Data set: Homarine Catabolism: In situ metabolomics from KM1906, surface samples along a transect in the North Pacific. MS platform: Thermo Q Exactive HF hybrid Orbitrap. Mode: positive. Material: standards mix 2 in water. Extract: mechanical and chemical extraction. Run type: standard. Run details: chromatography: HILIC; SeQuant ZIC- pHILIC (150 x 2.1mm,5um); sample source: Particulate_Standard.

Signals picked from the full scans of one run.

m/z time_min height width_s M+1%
134.027 12.64 1.5e5 17 -
267.039 12.64 1.2e5 12 -
261.031 12.64 7.6e4 14 -
565.191 12.64 2.4e4 5 -
301.052 12.66 3.8e4 16 -
320.021 12.66 2.6e4 38 -
316.285 12.66 2.1e4 28 -
319.150 12.67 2.6e4 8 -
552.872 12.67 2.1e4 19 -
66.035 12.69 2.4e4 35 -
434.959 12.70 2.3e4 10 -
408.963 12.70 2.2e4 14 -
330.986 12.72 1.3e5 15 -
96.045 12.72 7.5e4 21 -
120.056 12.72 6.5e4 11 -
96.056 12.72 5.9e4 10 -
85.051 12.72 5.8e4 11 -
189.076 12.72 5.5e4 11 -
278.994 12.72 3.6e4 20 -
107.061 12.72 2.4e4 17 -
111.067 12.72 2.4e4 38 -
274.990 12.73 1.5e5 15 -
248.053 12.73 7.1e4 15 -
231.026 12.73 5.7e4 14 -
299.131 12.73 4.7e4 8 -
351.176 12.73 4.1e4 11 -
189.113 12.73 2.7e4 106 -
140.143 12.73 2.5e4 35 -
456.942 12.73 2.4e4 15 -
165.091 12.73 2.2e4 21 -
420.332 12.73 2.1e4 29 -
354.176 12.75 3.2e4 10 -
352.968 12.76 7.7e4 17 -
211.058 12.76 4.3e4 12 -
331.079 12.76 3.6e4 9 -
293.123 12.76 3.5e4 11 -
213.016 12.78 1.2e5 14 -
87.045 12.78 9.9e4 11 -
310.150 12.78 8.4e4 11 -
140.011 12.78 7.9e4 15 -
206.102 12.78 7.5e4 11 -
180.087 12.78 4.6e4 15 -
91.051 12.78 4.4e4 16 -
438.974 12.78 2.6e4 13 -
211.096 12.78 2.6e4 18 -
227.183 12.78 2.4e4 123 -
290.993 12.78 2.4e4 11 -
254.012 12.78 2.3e4 14 -
382.978 12.79 1.5e5 16 -
176.962 12.79 1.2e5 16 -
116.011 12.79 7.5e4 14 -
225.016 12.79 2.8e4 12 -
339.014 12.79 2.4e4 19 -
85.029 12.81 1.6e5 6 -
326.983 12.81 4.7e4 14 -
543.049 12.81 2.9e4 7 -
294.031 12.81 2.7e4 15 -
542.948 12.81 2.6e4 6 -
535.021 12.81 2.6e4 10 -
313.089 12.81 2.5e4 14 -
205.086 12.81 2.4e4 18 -
138.091 12.81 2.3e4 10 -
157.170 12.81 2.3e4 28 -
186.185 12.81 2.2e4 18 -
564.929 12.83 3.2e4 18 -
170.118 12.83 2.8e4 190 -
404.960 12.84 2.5e4 9 -
60.058 12.86 1.2e5 4 -
166.050 12.86 2.4e4 61 -
127.112 12.86 2.2e4 16 -
142.996 12.87 2.1e4 51 -
284.295 12.89 3.2e4 59 -
210.930 12.89 2.2e4 40 -
98.060 12.89 2.2e4 24 -
354.165 12.90 7.4e4 10 -
308.106 12.90 5.9e4 9 -
136.076 12.90 2.2e4 21 -
366.373 12.90 2.2e4 19 -
313.110 12.92 1.3e5 10 19
60.058 12.92 1.1e5 44 -
351.066 12.92 6.6e4 10 -
167.154 12.92 2.4e4 89 -
153.127 12.92 2.1e4 64 -
410.166 12.93 1.4e5 11 18
144.066 12.93 2.7e4 14 -
222.950 12.93 2.2e4 39 -
380.191 12.95 7.4e4 10 -
407.062 12.95 6.9e4 9 -
401.887 12.95 4.9e4 23 -
77.039 12.95 4.8e4 23 -
234.918 12.95 4.1e4 21 -
411.989 12.95 3.9e4 76 -
332.092 12.95 3.1e4 7 -
187.060 12.95 2.6e4 10 -
360.075 12.95 2.4e4 25 -
470.938 12.95 2.2e4 6 -
382.877 12.96 8.0e4 20 -
300.885 12.96 6.2e4 29 -
356.880 12.96 5.3e4 29 -
373.048 12.96 5.2e4 11 -
120.066 12.96 4.7e4 12 -
304.900 12.96 3.6e4 20 -
338.870 12.96 3.5e4 17 -
212.165 12.96 3.2e4 11 -
115.076 12.96 2.3e4 74 -
164.136 12.96 2.3e4 44 -
321.914 12.96 2.2e4 19 -
66.035 12.96 2.1e4 54 -
240.918 12.98 3.5e4 26 -
416.847 12.98 2.4e4 22 -
174.113 12.98 2.3e4 39 -
142.948 12.98 2.2e4 18 -
474.894 12.99 9.8e4 22 -
312.105 12.99 5.1e4 11 -
140.959 12.99 5.0e4 22 -
402.885 12.99 3.1e4 31 -
371.327 12.99 2.4e4 93 -
197.154 12.99 2.3e4 12 -
138.066 12.99 2.2e4 77 -
185.117 12.99 2.2e4 24 -
278.903 13.01 1.4e5 38 -
478.865 13.01 5.5e4 17 36
168.946 13.01 4.3e4 30 -
378.863 13.01 3.3e4 25 -
279.903 13.01 2.3e4 29 -
220.925 13.03 2.4e4 22 -
144.928 13.04 4.7e4 32 -
280.900 13.04 2.1e4 16 -
290.123 13.06 7.6e4 11 -
322.910 13.06 6.5e4 22 -
294.952 13.06 5.6e4 23 -
399.891 13.06 5.6e4 27 -
469.938 13.06 5.2e4 30 -
301.089 13.06 5.0e4 10 -
230.916 13.06 4.4e4 30 -
422.870 13.06 3.5e4 20 -
198.149 13.06 2.9e4 13 -
475.894 13.06 2.9e4 30 -
552.871 13.06 2.5e4 22 -
268.250 13.06 2.3e4 43 -
473.897 13.06 2.1e4 16 -
218.936 13.07 8.3e4 37 -
582.839 13.07 2.6e4 22 -
222.964 13.10 2.6e4 17 -
274.932 13.12 6.0e4 60 -
352.909 13.12 4.6e4 30 -
343.064 13.12 4.6e4 11 -
395.920 13.12 4.3e4 33 -
456.883 13.12 2.1e4 15 -
633.008 13.18 8.2e4 13 -
327.069 13.18 5.1e4 12 -
200.982 13.18 3.5e4 27 -
277.104 13.18 3.4e4 9 -
413.988 13.18 2.4e4 50 -
197.154 13.18 2.1e4 6 -
357.116 13.21 4.2e4 9 -
313.996 13.21 2.4e4 74 -
586.094 13.23 7.7e4 13 -
667.022 13.23 7.1e4 12 -
426.992 13.23 5.9e4 12 -
689.004 13.23 4.1e4 11 -
770.996 13.23 2.7e4 13 -
209.154 13.23 2.6e4 271 -
420.332 13.25 2.1e4 28 -
798.981 13.26 3.8e4 11 -
135.048 13.26 2.8e4 19 -
820.963 13.26 2.6e4 9 -
567.063 13.28 8.9e4 13 25
406.013 13.28 8.8e4 13 28
318.939 13.28 5.0e4 44 -
166.050 13.28 2.4e4 164 -
464.976 13.28 2.3e4 12 -
800.979 13.28 2.3e4 9 -
591.049 13.29 3.1e4 15 -
60.067 13.32 2.2e4 14 -
212.941 13.32 2.2e4 16 -
305.068 13.34 8.3e4 15 -
210.944 13.34 6.5e4 13 -
291.130 13.34 3.2e4 24 -
384.403 13.34 2.9e4 37 -
147.984 13.34 2.1e4 46 -
588.843 13.36 2.5e4 18 -
81.070 13.36 2.1e4 42 -
444.859 13.37 6.8e4 17 -
313.983 13.37 4.3e4 24 -
437.907 13.37 3.1e4 13 -
420.880 13.37 3.0e4 14 -
366.373 13.37 2.3e4 18 -
570.999 13.39 5.8e4 15 -
355.368 13.39 2.5e4 77 -
307.065 13.39 2.4e4 15 -
442.863 13.40 9.5e4 17 -
248.900 13.40 4.4e4 16 -
520.355 13.40 3.2e4 19 -
275.949 13.40 2.9e4 20 -
510.866 13.40 2.7e4 21 -
378.905 13.40 2.4e4 45 -
233.929 13.40 2.2e4 18 -
295.934 13.42 2.2e4 21 -
254.908 13.43 8.8e4 23 -
